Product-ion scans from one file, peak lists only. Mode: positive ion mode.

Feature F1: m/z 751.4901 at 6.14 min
[101.0629] 196; [102.0662] 245; [103.0777] 629; [109.0748] 204; [109.0765] 212; [109.0781] 237; [116.0844] 306; [118.0833] 403; [124.0855] 298; [131.0874] 180; [133.0870] 188; [133.0888] 1000; [133.0907] 261; [134.0952] 261; [136.0826] 229; [147.0996] 175; [175.1162] 188; [204.1393] 261; [263.0292] 177; [288.1841] 234; [297.1866] 250; [300.7030] 185; [368.2380] 180; [382.7582] 266; [398.7605] 269; [471.7923] 196; [536.8431] 196; [583.3613] 226; [649.3901] 204; [654.8865] 226; [742.9556] 177; [748.1421] 245; [751.4870] 863; [751.4913] 280; [751.4957] 379; [751.5000] 879

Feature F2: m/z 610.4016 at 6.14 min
[102.0678] 1000; [116.0827] 298; [131.0711] 327; [133.0907] 378; [285.8630] 349; [298.1654] 343; [301.2403] 301; [305.1973] 333; [311.1867] 375; [316.8629] 522; [326.1965] 289; [329.8887] 333; [333.2294] 378; [341.2153] 353; [344.8974] 356; [349.2368] 356; [349.9015] 301; [355.2187] 295; [356.1933] 336; [362.9052] 410; [363.9144] 314; [374.2545] 298; [374.9151] 468; [378.2454] 282; [382.1957] 298; [419.7721] 321; [428.9356] 349; [456.9658] 327; [537.3521] 272; [575.3736] 353; [585.0495] 289; [592.0037] 301; [604.3909] 465; [604.4025] 292; [605.3897] 330; [608.4263] 295

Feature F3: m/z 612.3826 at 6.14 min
[102.0678] 1000; [102.0694] 912; [103.0392] 482; [103.0408] 298; [103.0761] 596; [117.0894] 360; [122.0642] 404; [133.0888] 721; [147.1053] 316; [168.1090] 342; [177.1147] 302; [178.1172] 338; [205.1136] 323; [213.1436] 294; [279.8513] 302; [294.2002] 302; [309.2078] 382; [323.2094] 386; [329.2202] 368; [354.9060] 393; [365.2028] 445; [377.2012] 441; [395.2498] 386; [397.7388] 302; [409.9264] 309; [494.3247] 312; [576.6973] 309; [592.3575] 346; [602.8845] 316; [603.8859] 401; [605.7047] 357; [606.0392] 283; [606.3855] 287; [607.3665] 379; [610.7360] 291; [612.3852] 368

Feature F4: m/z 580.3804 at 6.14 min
[102.0694] 637; [103.0777] 561; [109.0765] 422; [122.0659] 422; [133.0870] 507; [133.0925] 538; [147.1034] 650; [177.1126] 812; [177.1147] 435; [234.8295] 444; [236.1632] 480; [239.1524] 404; [248.1604] 439; [265.1633] 646; [265.1659] 534; [273.6943] 413; [285.6947] 399; [316.7223] 552; [316.8657] 520; [317.2006] 404; [340.2032] 511; [349.2072] 408; [368.9085] 422; [383.9030] 565; [384.9099] 408; [402.9368] 493; [417.2666] 404; [422.2558] 547; [427.2909] 448; [484.0422] 413; [537.0005] 404; [547.8318] 471; [573.8810] 1000; [574.3809] 404; [574.7066] 538; [575.0438] 596

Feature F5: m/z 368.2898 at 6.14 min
[97.0680] 188; [99.0821] 85; [99.9444] 155; [105.0720] 221; [109.1029] 266; [123.1193] 262; [165.1248] 476; [277.2219] 177; [295.2256] 974; [295.2284] 295; [295.2311] 1000; [295.2528] 207; [296.2284] 203; [296.2311] 649; [296.2366] 184; [296.2883] 244; [328.2805] 37; [368.2865] 247; [368.2896] 107

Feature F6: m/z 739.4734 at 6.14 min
[104.0733] 344; [105.0930] 201; [109.0781] 283; [109.0814] 277; [116.0861] 437; [129.0921] 391; [131.0729] 216; [131.1091] 192; [133.0888] 755; [133.0907] 181; [147.1053] 181; [175.1099] 318; [177.1147] 254; [177.1168] 198; [190.1236] 306; [195.1108] 251; [218.1141] 233; [282.0524] 184; [374.2422] 219; [435.7503] 213; [522.3442] 189; [675.2338] 201; [730.4656] 315; [731.4653] 198; [736.9677] 210; [736.9719] 233; [736.9848] 184; [736.9977] 207; [737.4825] 230; [737.4911] 816; [737.4954] 595; [737.5040] 213; [739.4708] 1000

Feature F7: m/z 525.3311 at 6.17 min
[101.0613] 290; [116.0844] 207; [124.0803] 440; [133.0852] 313; [133.0870] 1000; [133.0888] 307; [139.0891] 225; [147.1015] 234; [173.1206] 234; [177.1126] 336; [177.1147] 384; [197.1335] 209; [210.8084] 205; [220.1539] 307; [221.1422] 225; [227.1276] 319; [228.1480] 457; [250.1609] 353; [257.1676] 225; [263.1728] 205; [265.1633] 223; [268.8584] 207; [279.1591] 269; [279.1829] 217; [294.2029] 225; [297.1893] 265; [298.7032] 217; [306.8615] 267; [311.8672] 223; [335.7032] 246; [338.7241] 284; [349.2368] 215; [353.2379] 213; [400.7479] 228; [426.9186] 221; [521.0087] 221

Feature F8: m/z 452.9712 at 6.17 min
[100.0788] 404; [102.0678] 774; [102.0694] 748; [103.0761] 457; [129.0921] 378; [131.0693] 330; [131.0874] 400; [133.0834] 326; [133.0852] 587; [133.0870] 409; [133.0888] 1000; [162.1090] 378; [167.1209] 561; [175.1350] 391; [177.1147] 478; [180.1052] 417; [182.1256] 530; [205.1431] 391; [205.1498] 344; [220.1516] 409; [224.1343] 626; [228.1480] 361; [248.1554] 344; [260.1411] 474; [268.7755] 378; [279.1829] 426; [283.9132] 326; [290.1808] 322; [366.8565] 326; [375.7264] 330; [376.8084] 378; [376.8790] 317; [379.7190] 361; [381.8930] 348; [385.2448] 378; [415.2709] 352

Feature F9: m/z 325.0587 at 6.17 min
[96.0818] 343; [99.0255] 241; [100.0155] 228; [100.0203] 490; [100.0803] 316; [101.0295] 442; [114.9566] 425; [120.0438] 228; [121.0502] 289; [128.0529] 1000; [128.0546] 677; [129.0580] 255; [137.0077] 224; [146.0263] 843; [146.0282] 785; [146.0301] 878; [162.0386] 224; [172.0453] 418; [172.0473] 660; [173.0749] 289; [175.0911] 323; [175.1475] 228; [179.1120] 238; [190.0320] 272; [190.0342] 231; [190.0364] 479; [191.0420] 282; [232.8383] 255; [244.8407] 337; [265.9049] 231; [265.9204] 323; [267.0632] 293; [279.0192] 340; [279.0245] 231; [279.0271] 272; [282.8598] 238

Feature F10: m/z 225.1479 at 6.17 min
[95.0483] 21; [95.0529] 16; [97.0664] 35; [105.0671] 43; [105.0687] 42; [105.0720] 44; [105.0736] 21; [106.0787] 44; [106.0836] 16; [107.0477] 15; [107.0509] 20; [107.0837] 15; [108.0572] 25; [109.0666] 14; [111.0493] 31; [115.0549] 20; [119.0848] 26; [121.0658] 37; [121.0676] 24; [121.0710] 19; [124.0838] 23; [131.0856] 17; [131.0892] 15; [139.0387] 29; [139.0425] 20; [147.0459] 17; [149.0958] 31; [149.0996] 22; [155.0725] 27; [155.0745] 18; [182.0936] 17; [183.0395] 15; [210.1275] 22; [210.1298] 21; [225.1481] 255; [225.1504] 1000

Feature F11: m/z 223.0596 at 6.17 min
[102.9703] 57; [104.9845] 49; [104.9861] 103; [113.0231] 46; [115.0040] 142; [115.0057] 166; [118.9969] 54; [118.9986] 81; [119.0003] 124; [119.0021] 93; [119.9988] 63; [133.0141] 177; [133.0159] 180; [137.0095] 98; [145.0521] 79; [145.0540] 55; [151.0258] 50; [151.0277] 75; [162.9733] 46; [164.9888] 56; [175.9767] 60; [176.9781] 49; [178.9682] 47; [180.9843] 53; [191.0027] 46; [191.0049] 107; [191.0070] 73; [207.0328] 443; [207.0350] 1000; [207.0373] 695; [207.0396] 217; [208.0367] 119; [208.0390] 55; [209.0157] 72; [209.0317] 53; [209.0363] 52

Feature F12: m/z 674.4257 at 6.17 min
[102.0694] 340; [103.0745] 634; [109.0583] 416; [131.0910] 421; [131.0928] 497; [133.0870] 1000; [133.0888] 386; [147.1034] 320; [148.1056] 360; [177.1105] 289; [177.1126] 350; [177.1168] 274; [209.1459] 320; [217.1489] 457; [241.1556] 371; [261.1515] 614; [261.1591] 371; [265.1813] 284; [324.7112] 533; [334.1964] 340; [338.8928] 376; [360.7500] 381; [368.2380] 421; [378.2208] 502; [421.2400] 594; [509.8120] 421; [518.3214] 315; [643.3917] 401; [649.7244] 320; [655.4123] 442; [664.9092] 371; [666.4218] 335; [672.4567] 320; [672.9198] 360; [672.9239] 990

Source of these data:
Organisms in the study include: Penicillium atramentosum, Vibrio cholerae O1 biovar El Tor
MS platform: timsTOF fleX
Preparation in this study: LC-TIMS-MS/MS and MALDI-TIMS-qTOF imaging on a timsTOF fleX; samples at 1 mg/mL in methanol.
Method: timsTOF fleX
Data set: TIMSCONVERT Raw Data LC-TIMS-MS/MS MALDI-TIMS-qTOF-DD MAALDI-TIMS-qTOF-IMS
